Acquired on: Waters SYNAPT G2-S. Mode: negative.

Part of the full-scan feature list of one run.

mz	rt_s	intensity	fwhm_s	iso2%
179.055	383	6.3e2	4	-
759.231	384	2.7e3	4	-
483.185	384	2.4e3	4	-
513.165	384	2.3e3	6	-
121.029	384	1.8e3	12	-
163.039	384	1.6e3	7	-
292.122	384	1.6e3	6	-
135.044	384	1.5e3	13	-
332.153	384	1.1e3	13	-
291.091	384	4.9e2	15	-
147.044	384	3.8e2	18	-
321.559	384	3.7e2	11	-
229.144	384	3.4e2	7	-
348.148	385	3.3e3	5	-
356.153	385	2.2e3	8	-
249.116	385	1.8e3	8	-
367.177	385	1.1e3	18	-
429.177	385	1.1e3	9	-
681.065	385	1.1e3	7	-
119.050	385	9.8e2	10	-
461.238	385	4.6e2	7	-
321.800	385	4.0e2	7	-
321.179	385	3.7e2	9	-
128.035	385	3.1e2	5	-
461.106	386	2.5e3	5	-
161.100	386	2.5e3	4	-
431.228	386	1.3e3	6	-
181.122	386	9.9e2	6	-
321.729	386	6.3e2	10	-
704.146	386	5.5e2	10	-
321.643	386	5.1e2	8	-
214.965	386	5.0e2	40	-
321.627	386	4.7e2	8	-
691.132	386	4.1e2	10	-
433.241	386	3.9e2	9	-
212.128	387	3.2e3	5	-
283.060	387	2.3e3	7	-
392.138	387	2.2e3	5	-
473.072	387	1.9e3	7	-
400.999	387	1.8e3	9	-
364.179	387	1.6e3	6	-
624.156	387	1.1e3	4	-
297.039	387	8.9e2	3	-
321.740	387	6.4e2	7	-
321.633	387	5.5e2	9	-
321.615	387	4.6e2	9	-
321.718	387	4.5e2	12	-
321.697	387	4.5e2	10	-
379.179	387	4.3e2	8	-
386.162	387	4.1e2	7	-
321.547	387	3.9e2	8	-
179.882	387	2.9e2	6	-
660.121	388	3.7e3	8	19
413.217	388	3.4e3	5	-
343.025	388	3.4e3	8	8
440.993	388	2.9e3	13	18
688.153	388	1.6e3	7	-
681.049	388	1.4e3	9	-
379.011	388	1.4e3	9	-
242.090	388	1.3e3	11	-
495.223	388	1.2e3	8	-
419.010	388	1.2e3	9	-
378.159	388	1.2e3	5	-
674.137	388	1.0e3	9	-
153.019	388	8.7e2	31	-
404.995	388	8.6e2	10	-
389.031	388	7.9e2	10	-
471.188	388	4.3e2	7	-
211.134	388	3.2e2	8	-
236.005	388	3.1e2	9	-
215.128	389	4.8e3	4	-
255.159	389	2.0e3	4	-
364.997	389	1.9e3	9	-
691.187	389	1.3e3	4	-
299.055	389	1.3e3	10	-
690.133	389	1.2e3	10	-
411.202	389	1.1e3	7	-
201.022	389	1.1e3	8	-
362.162	389	1.1e3	9	-
686.137	389	9.7e2	7	-
358.998	389	7.2e2	12	-
456.966	389	5.8e2	9	-
321.661	389	5.2e2	5	-
373.186	389	5.1e2	11	-
737.236	389	4.7e2	5	-
321.349	389	3.0e2	4	-
275.004	390	1.4e3	8	-
323.149	390	5.3e2	9	-
315.179	390	4.5e2	5	-
116.034	391	3.5e3	4	-
385.186	391	2.8e3	4	-
427.196	391	2.7e3	6	-
245.048	391	2.2e3	8	-
472.255	391	2.0e3	3	-
637.321	391	1.9e3	3	-
470.185	391	1.6e3	6	-
201.113	391	1.0e3	5	-
475.088	391	1.0e3	6	-
437.180	391	9.1e2	5	-
295.154	391	6.6e2	6	-
349.201	391	5.9e2	5	-
239.092	391	5.8e2	9	-
695.088	391	5.5e2	6	-
313.164	391	5.2e2	11	-
311.149	391	4.4e2	20	-
328.122	391	4.1e2	4	-
248.128	391	3.4e2	11	-
389.183	391	3.2e2	12	-
271.097	391	2.7e2	9	-
213.113	391	2.5e2	14	-
345.148	393	4.7e3	9	-
467.191	393	4.1e3	4	-
270.170	393	3.6e3	4	-
373.222	393	3.2e3	4	-
274.111	393	7.3e2	4	-
445.207	393	6.8e2	10	-
388.180	393	6.6e2	12	-
391.194	393	3.4e2	7	-
559.110	393	2.9e2	17	-
319.049	394	2.9e3	11	-
199.133	394	2.0e3	7	-
276.126	394	7.8e2	6	-
371.207	394	6.3e2	6	-
693.034	394	6.0e2	6	-
181.123	394	3.2e2	8	-
281.175	394	2.9e2	19	-
403.233	395	2.5e3	6	-
239.165	395	2.2e3	4	-
346.169	395	1.9e3	9	-
236.092	395	1.0e3	6	-
245.012	395	6.9e2	9	-
348.184	395	5.2e2	8	-
403.097	395	3.8e2	7	-
279.160	395	3.6e2	11	-
202.983	395	2.9e2	14	-
337.085	395	2.8e2	7	-
149.060	396	3.6e3	10	-
455.190	396	3.0e3	5	-
709.253	396	1.7e3	5	-
193.034	396	1.5e3	9	-
232.976	396	1.3e3	60	-
162.023	396	1.2e3	6	-
343.139	396	7.3e2	7	-
517.159	396	4.7e2	8	-
973.190	396	3.0e2	15	-
395.008	396	2.8e2	17	-
225.112	397	1.6e3	10	-
443.192	397	1.2e3	13	-
249.111	397	1.0e3	6	-
459.223	397	8.8e2	7	-
251.128	397	7.8e2	5	-
428.199	397	6.3e2	14	-
331.138	397	5.0e2	10	-
350.201	397	3.4e2	7	-
270.170	398	2.8e3	5	-
356.153	398	2.0e3	7	-
206.012	398	1.8e3	6	-
425.181	398	1.6e3	8	-
307.031	398	1.1e3	10	-
257.175	398	1.1e3	12	-
327.218	398	8.8e2	6	-
283.191	398	6.3e2	10	-
327.106	398	4.5e2	7	-
441.086	398	3.7e2	12	-
720.986	398	3.2e2	8	-
367.212	398	3.1e2	16	-
513.140	399	2.1e3	5	-
459.093	399	1.2e3	5	-
271.154	399	1.1e3	6	-
468.952	399	1.1e3	14	-
720.995	399	8.1e2	8	-
357.152	399	7.3e2	9	-
373.258	399	5.1e2	7	-
387.166	399	5.1e2	8	-
499.180	399	4.3e2	8	-
285.170	399	4.1e2	13	-
157.123	400	1.8e3	4	-
275.096	400	1.1e3	3	-
483.221	400	1.1e3	7	-
127.112	400	9.8e2	3	-
217.017	400	9.3e2	11	-
365.159	400	9.3e2	4	-
155.107	400	9.1e2	4	-
451.158	400	7.5e2	8	-
209.118	400	6.2e2	9	-
425.218	400	4.5e2	13	-
319.121	400	4.2e2	14	-
378.156	400	4.0e2	8	-
225.055	400	3.6e2	7	-
349.719	400	3.2e2	9	-
447.223	401	3.3e3	5	-
226.144	401	2.3e3	3	-
379.142	401	1.6e3	5	-
267.160	401	1.5e3	4	-
263.129	401	1.2e3	4	-
509.239	401	9.3e2	5	-
437.181	401	6.9e2	7	-
374.089	401	5.7e2	3	-
426.188	401	3.6e2	6	-
242.175	402	4.6e3	3	-
